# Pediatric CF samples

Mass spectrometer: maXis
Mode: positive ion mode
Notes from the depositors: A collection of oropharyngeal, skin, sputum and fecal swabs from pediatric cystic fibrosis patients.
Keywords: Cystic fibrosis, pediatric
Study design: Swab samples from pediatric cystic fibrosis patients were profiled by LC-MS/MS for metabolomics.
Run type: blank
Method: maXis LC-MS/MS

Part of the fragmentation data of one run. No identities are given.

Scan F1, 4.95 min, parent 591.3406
    231.1064	39
    261.1087	842
    262.1093	121
    271.1391	102
    317.1952	48
    335.2065	98
    336.2057	54
    353.2252	1000
    354.2282	173
    355.2233	37
    371.2259	192
    372.2267	94
    373.2266	45
    387.2160	38

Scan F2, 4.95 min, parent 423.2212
    81.0726	179
    105.0357	316
    163.0681	196
    179.0008	196
    189.1111	182
    197.0818	363
    215.0208	468
    229.0755	182
    247.0858	274
    258.1029	1000
    261.1076	288
    269.1064	288
    287.1158	281
    295.0845	555
    295.1615	183
    313.0921	500
    369.1921	225
    387.2104	436
    388.2039	184
    399.1159	394
    417.1192	465
    421.2820	217

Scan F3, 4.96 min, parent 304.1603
    105.0318	441
    160.9905	254
    179.0027	126
    189.0476	136
    191.0564	139
    197.0125	419
    206.0491	99
    211.0637	197
    215.0219	649
    217.0671	104
    219.0881	134
    221.0682	153
    223.0873	134
    229.0741	291
    235.0943	138
    239.0796	165
    245.0936	96
    247.0889	203
    263.0801	1000
    269.1087	448
    287.1187	648
    295.0849	111

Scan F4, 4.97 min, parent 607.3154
    229.0710	77
    229.0956	49
    247.0848	188
    253.0974	48
    261.1064	68
    269.1038	124
    270.1210	41
    287.1150	176
    288.1201	54
    333.1724	45
    351.1826	198
    366.1354	151
    367.1391	43
    367.1888	37
    369.1921	593
    370.1989	115
    371.1989	73
    375.1902	40
    385.1873	39
    387.2037	1000
    388.2050	271
    607.3085	78

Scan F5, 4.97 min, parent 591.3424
    231.1060	45
    261.1078	828
    262.1125	124
    271.1386	93
    335.2057	100
    336.2145	33
    337.2044	34
    351.2089	40
    353.2249	1000
    354.2273	245
    355.2230	30
    371.2271	165
    372.2326	38
    373.2267	32
    387.2005	45

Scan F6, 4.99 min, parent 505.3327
    215.0193	44
    261.1081	293
    262.1132	56
    265.1384	58
    267.1187	33
    267.1543	779
    268.1647	53
    293.1703	44
    308.0645	23
    375.0709	27
    503.2867	29
    505.3333	1000

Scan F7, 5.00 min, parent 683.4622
    132.0957	83
    271.1556	77
    291.1776	81
    335.1790	86
    353.2290	1000
    354.2243	232
    355.2333	141
    371.2239	385
    372.2185	83
    387.2069	86
    443.1817	109
    444.2069	136
    444.9560	83
    445.2043	176
    451.1841	91
    465.1508	103
    489.1849	111
    492.0524	81
    544.8785	76
    577.6657	83
    621.1912	78
    681.2909	79

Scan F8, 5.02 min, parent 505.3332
    125.0132	57
    137.0939	57
    138.0611	63
    139.1479	73
    153.0137	71
    186.9859	58
    239.1253	60
    259.0947	148
    259.1220	79
    261.1119	471
    262.1127	117
    265.1425	105
    267.1582	720
    268.1563	79
    295.1485	70
    310.9853	58
    317.1461	70
    327.0525	58
    355.9689	73
    429.9648	62
    444.6727	58
    505.3373	1000

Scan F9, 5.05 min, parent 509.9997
    95.0049	122
    108.0860	101
    193.1820	89
    198.9305	86
    253.1358	96
    259.0903	325
    261.1055	1000
    275.0877	498
    285.1082	140
    309.0213	90
    334.0902	90
    334.8588	88
    341.9539	85
    352.0083	122
    386.9793	89
    425.4883	121
    442.4954	165
    447.9899	92
    451.4835	150
    489.4901	96
    498.5823	93
    508.3332	115

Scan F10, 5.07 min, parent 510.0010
    137.0576	57
    167.0727	61
    189.0212	77
    259.0931	496
    261.1106	1000
    261.1466	68
    275.0860	728
    293.1732	60
    299.0679	54
    313.1566	55
    323.0842	61
    330.0981	62
    386.4712	128
    391.2015	83
    397.0230	55
    399.1291	57
    404.4908	59
    424.4695	58
    447.2353	55
    456.1035	62
    498.5027	65
    507.3666	63

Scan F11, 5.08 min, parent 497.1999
    130.0707	38
    157.1001	33
    169.0602	37
    175.1091	33
    257.1163	30
    259.0938	190
    261.1084	1000
    262.1111	123
    377.1502	82
    437.1854	98

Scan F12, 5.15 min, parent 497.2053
    103.0557	30
    259.0928	925
    260.0960	144
    261.1087	1000
    262.1136	160
    377.1571	57
    378.1524	35
    437.1855	54

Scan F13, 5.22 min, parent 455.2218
    83.0994	79
    121.0277	76
    125.0606	84
    160.9894	104
    162.0056	75
    203.1396	115
    211.0829	100
    215.0235	85
    229.0919	334
    247.1109	159
    248.1019	89
    261.1166	76
    262.1118	102
    272.0478	85
    273.1603	93
    282.9907	135
    285.1149	425
    290.8574	100
    385.9884	101
    399.1869	215
    443.0561	96
    455.2261	1000

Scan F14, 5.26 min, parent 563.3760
    113.0609	13
    139.0710	17
    161.0926	13
    233.0805	21
    261.1093	19
    267.1473	14
    323.1778	14
    325.1510	14
    328.1230	13
    347.1977	16
    359.0655	13
    369.0272	15
    426.1508	23
    430.1987	17
    456.0035	13
    474.5073	15
    480.4582	14
    488.6787	14
    504.1598	15
    506.3093	14
    514.1484	17
    563.3743	1000

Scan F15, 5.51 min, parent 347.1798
    105.0349	204
    121.0279	1000
    121.0619	126
    127.1098	97
    148.8992	85
    149.0621	252
    161.0644	82
    165.0548	944
    166.0583	165
    179.0088	96
    180.0059	94
    183.0982	64
    188.1519	66
    198.0806	70
    216.1215	83
    221.1232	71
    227.1257	112
    231.0179	74
    236.0311	106
    248.9461	90
    264.1276	87
    289.1330	94

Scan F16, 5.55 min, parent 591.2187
    261.1064	250
    262.1113	32
    353.0977	1000
    354.1005	147

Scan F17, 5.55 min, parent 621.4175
    95.0832	17
    111.0820	21
    143.0934	31
    221.0607	17
    233.0638	18
    290.1065	20
    293.2017	27
    305.1809	21
    319.1375	18
    323.1452	18
    332.0647	27
    337.1057	41
    346.0527	24
    353.0974	248
    365.1375	21
    437.0133	17
    535.4176	19
    547.0123	18
    565.0928	25
    619.2570	19
    619.3643	19
    621.4152	1000

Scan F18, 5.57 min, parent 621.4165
    88.0480	18
    149.0582	17
    220.1379	14
    261.1181	18
    263.1204	15
    289.0963	20
    299.1392	15
    305.1554	16
    310.1982	15
    317.1808	15
    337.1053	14
    351.2122	14
    353.1031	87
    354.0943	19
    381.1337	17
    382.1323	20
    391.6559	15
    401.2101	16
    498.0941	18
    570.2271	15
    603.8367	17
    621.4161	1000

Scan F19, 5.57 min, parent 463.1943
    98.1060	80
    105.0376	75
    107.0872	65
    124.0853	88
    149.0552	95
    157.0769	79
    188.0659	69
    231.0106	65
    233.0833	125
    234.0827	63
    236.9087	73
    249.1172	71
    271.1701	64
    277.0930	87
    286.0686	68
    289.7499	68
    299.1565	64
    339.2064	67
    374.2588	65
    383.0759	65
    411.0660	81
    463.1931	1000

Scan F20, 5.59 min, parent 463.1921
    95.0500	47
    143.1051	53
    194.0826	46
    202.1086	49
    215.0193	65
    229.0685	55
    233.0769	72
    261.1032	56
    265.0156	50
    271.1113	47
    273.0635	49
    311.0211	51
    317.9962	54
    330.9965	53
    347.1053	277
    348.9984	63
    352.1754	49
    379.1296	50
    411.2021	62
    417.0212	57
    421.4894	47
    463.1925	1000

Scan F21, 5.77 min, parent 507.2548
    181.1039	35
    261.1080	1000
    262.1121	180
    267.1513	44
    269.1327	117
    505.3276	38

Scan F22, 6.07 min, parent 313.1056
    95.0874	71
    97.9940	55
    105.0331	722
    105.0769	72
    106.0170	37
    106.0363	188
    107.0830	48
    123.1224	49
    124.0826	46
    134.0620	42
    145.0113	64
    147.1150	43
    149.0590	1000
    149.0916	34
    150.0657	74
    175.1111	35
    203.1123	33
    212.8918	35
    215.0226	34
    233.0292	35
    251.1187	34
    270.9484	33

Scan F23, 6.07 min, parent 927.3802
    95.0492	41
    230.8663	42
    233.0783	52
    261.1110	75
    351.2001	39
    369.0930	74
    385.2330	67
    393.0969	47
    667.3311	45
    747.3160	54
    750.0950	49
    807.3352	42
    841.3162	51
    867.3741	138
    868.3598	78
    869.3655	54
    898.0376	50
    922.0515	46
    923.0143	657
    924.0096	280
    925.0153	48
    927.3835	1000

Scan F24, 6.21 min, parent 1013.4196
    80.9467	63
    190.1322	67
    194.0972	76
    207.1142	53
    231.1241	62
    261.1029	81
    321.2305	65
    337.1084	56
    337.1752	53
    381.1325	94
    395.2254	55
    512.2628	89
    572.2976	53
    578.8212	60
    612.2950	59
    632.2007	58
    640.8282	54
    841.7458	65
    842.8403	65
    847.9604	53
    953.3976	78
    1013.4263	1000

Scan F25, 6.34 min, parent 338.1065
    105.0332	1000
    117.0161	64
    136.9220	74
    149.0604	246
    150.0634	120
    152.0768	79
    160.9937	126
    161.1349	74
    164.9838	165
    179.0075	79
    182.9912	123
    201.0040	275
    206.0046	79
    207.0468	73
    215.0226	169
    215.0939	66
    219.0115	135
    220.0174	71
    220.2785	64
    288.0634	68
    295.2392	61
    338.1060	131

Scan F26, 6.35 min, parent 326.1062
    105.0333	681
    106.0369	59
    149.0591	1000
    150.0626	104
    181.0351	42
    199.0437	131
    225.0588	112
    303.0675	71
    311.0752	36

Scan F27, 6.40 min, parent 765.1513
    389.0857	36
    451.0374	365
    452.0387	78
    469.0461	1000
    470.0482	213
    471.0442	86

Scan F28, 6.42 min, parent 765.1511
    337.1028	45
    371.0791	41
    451.0362	417
    452.0384	54
    453.0345	45
    469.0458	1000
    470.0479	191
    471.0467	62

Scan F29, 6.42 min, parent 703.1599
    215.0241	37
    285.0627	45
    389.0439	373
    390.0470	62
    391.0431	114
    407.0555	1000
    408.0592	187
    409.0535	399
    410.0566	33

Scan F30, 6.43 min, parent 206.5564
    77.0417	89
    80.9408	51
    105.0329	1000
    107.0372	49
    107.0644	57
    116.9969	79
    121.1055	60
    125.9807	47
    144.0948	71
    145.0077	43
    147.9826	203
    160.9894	325
    164.9581	54
    175.0274	51
    179.0015	703
    182.9935	44
    184.0084	63
    189.1134	50
    192.0965	64
    197.0116	616
    198.0214	73
    202.0176	141
